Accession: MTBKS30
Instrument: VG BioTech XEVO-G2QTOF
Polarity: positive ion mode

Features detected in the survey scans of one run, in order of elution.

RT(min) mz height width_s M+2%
3.48 230.176 6.6e2 3 -
3.48 123.080 1.5e3 3 -
3.48 190.132 9.1e2 1 -
3.48 607.258 6.6e2 0 -
3.49 508.184 8.6e2 2 -
3.49 608.289 7.0e2 1 -
3.49 769.316 7.3e2 3 -
3.49 755.348 7.3e2 1 -
3.49 374.212 7.0e2 1 -
3.49 426.156 9.8e2 1 -
3.49 499.198 8.9e2 1 -
3.50 551.236 8.9e2 2 -
3.50 489.279 8.7e2 1 -
3.50 137.096 1.5e3 3 -
3.50 107.085 6.7e2 2 -
3.50 642.302 5.4e2 1 -
3.51 755.316 7.9e2 2 -
3.51 859.242 5.4e2 2 -
3.51 388.198 5.6e2 1 -
3.51 422.108 1.2e3 2 -
3.51 339.108 7.0e2 3 -
3.51 622.269 5.9e2 2 -
3.52 640.279 1.8e3 3 -
3.52 551.254 5.9e2 1 -
3.52 754.322 1.9e3 1 -
3.53 387.198 1.2e3 1 -
3.53 506.201 7.6e2 1 -
3.53 422.116 7.6e2 1 -
3.53 425.153 5.7e2 3 -
3.53 179.100 5.5e2 1 -
3.53 293.098 1.2e3 2 -
3.53 754.332 1.6e3 1 -
3.54 191.146 1.2e3 1 -
3.54 133.100 7.7e2 4 -
3.54 919.248 1.3e3 1 -
3.54 422.107 5.6e2 1 -
3.54 629.292 5.8e2 2 -
3.54 359.160 1.7e3 2 -
3.55 173.132 1.1e3 3 -
3.55 191.142 1.9e3 3 -
